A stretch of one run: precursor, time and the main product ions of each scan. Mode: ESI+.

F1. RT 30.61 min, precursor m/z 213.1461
Ion m/z;I(rel)
57.8081;30
61.1875;29
64.8622;32
66.4304;32
67.6530;26
73.6426;32
81.5130;36
84.4231;38
93.8495;33
101.2858;29
112.2298;47
127.6927;42
167.4308;34
213.1463;999

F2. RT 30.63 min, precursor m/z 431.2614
Ion m/z;I(rel)
67.9822;67
92.9011;65
120.0906;66
124.1579;65
349.7321;80
431.2617;999

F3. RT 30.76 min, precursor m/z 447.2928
Ion m/z;I(rel)
70.0421;47
95.9711;48
149.0235;115
215.1044;51
248.1848;63
271.7641;60
321.2444;62
447.2931;999

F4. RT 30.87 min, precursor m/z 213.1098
Ion m/z;I(rel)
100.8766;72
131.0101;68
213.1100;999

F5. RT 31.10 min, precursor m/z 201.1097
Ion m/z;I(rel)
53.0785;34
95.0857;72
107.8803;47
123.0805;45
123.1171;74
139.1117;39
150.0670;39
168.8788;43
175.1951;39
186.9259;40
201.1104;999

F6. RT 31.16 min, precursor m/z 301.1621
Ion m/z;I(rel)
55.9232;55
60.0171;62
74.9195;55
141.8889;69
301.1620;999

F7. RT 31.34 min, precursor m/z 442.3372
Ion m/z;I(rel)
54.0389;466
59.0494;999
76.0101;571
85.0825;473
117.0913;711
168.1824;635
265.0378;580
289.9940;561
342.9858;541

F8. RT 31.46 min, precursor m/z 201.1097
Ion m/z;I(rel)
53.9105;40
78.8714;38
81.0700;65
103.9978;42
123.1170;103
135.8278;40
158.9846;47
163.9403;51
167.2074;45
201.1102;999

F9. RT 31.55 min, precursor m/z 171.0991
Ion m/z;I(rel)
64.9743;44
72.0445;58
74.0394;49
83.0856;112
89.0710;118
89.1047;49
109.1015;51
111.0442;70
125.0958;72
153.0910;57
154.8184;56
171.0993;999

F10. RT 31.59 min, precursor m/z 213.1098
Ion m/z;I(rel)
77.4309;89
95.6755;80
99.4122;87
134.8111;82
170.3727;71
172.9294;74
213.1100;999

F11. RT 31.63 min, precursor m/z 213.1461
Ion m/z;I(rel)
60.0306;31
77.9037;50
213.1463;999

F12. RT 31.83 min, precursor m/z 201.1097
Ion m/z;I(rel)
85.0092;50
103.9536;59
123.1169;86
185.8379;65
201.1103;999

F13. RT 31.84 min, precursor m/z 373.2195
Ion m/z;I(rel)
184.7750;47
214.8831;55
228.1717;49
334.7225;48
373.2196;999

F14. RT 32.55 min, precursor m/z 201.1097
Ion m/z;I(rel)
108.0442;58
122.8619;46
123.1170;114
134.9001;46
201.1104;999

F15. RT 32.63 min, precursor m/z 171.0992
Ion m/z;I(rel)
83.0856;47
93.0698;49
112.9883;40
149.8797;43
153.0910;66
154.0864;53
171.0993;999

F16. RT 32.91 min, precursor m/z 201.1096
Ion m/z;I(rel)
81.0697;76
120.1476;61
123.1167;79
151.0753;56
201.1104;999

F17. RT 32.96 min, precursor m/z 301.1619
Ion m/z;I(rel)
92.8698;57
301.1622;999

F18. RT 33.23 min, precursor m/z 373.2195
Ion m/z;I(rel)
63.9083;39
82.8832;34
89.8664;38
122.8816;41
215.0922;323
220.0224;51
304.1820;51
321.2187;45
373.2193;999

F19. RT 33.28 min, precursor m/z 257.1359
Ion m/z;I(rel)
107.9975;64
217.0756;115
217.0877;99
257.1362;999

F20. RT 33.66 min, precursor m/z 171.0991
Ion m/z;I(rel)
57.9956;51
83.0855;64
93.0700;84
125.1320;74
135.1166;56
139.9745;55
154.0864;61
171.0992;999

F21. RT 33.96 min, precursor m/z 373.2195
Ion m/z;I(rel)
63.0038;42
69.9592;42
81.0823;43
120.0189;55
167.0520;47
173.9642;47
215.0953;351
289.0467;48
373.2198;999

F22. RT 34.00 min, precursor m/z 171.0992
Ion m/z;I(rel)
50.9636;40
69.0701;73
76.9814;45
83.0857;57
91.8809;44
122.1419;46
153.1275;59
154.0861;61
160.8545;47
171.0992;999

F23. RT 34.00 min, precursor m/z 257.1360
Ion m/z;I(rel)
72.9550;50
95.9868;55
102.0137;52
215.9704;54
253.2453;53
257.1358;999

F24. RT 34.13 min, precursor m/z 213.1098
Ion m/z;I(rel)
80.0750;70
97.0456;67
112.0053;60
208.9306;59
213.1099;999

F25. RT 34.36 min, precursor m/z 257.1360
Ion m/z;I(rel)
125.0137;45
125.0509;41
257.1362;999

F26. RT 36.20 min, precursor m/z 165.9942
Ion m/z;I(rel)
73.0649;107
87.0442;49
101.9517;49
119.9624;183
122.0193;47
137.9729;60
142.9783;999
156.9576;187
160.9889;224

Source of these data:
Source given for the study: environmental samples
Material: algae extract 5% in marine DOM
Extract: PPL solid-phase extraction
Method: laboratory 24
Study: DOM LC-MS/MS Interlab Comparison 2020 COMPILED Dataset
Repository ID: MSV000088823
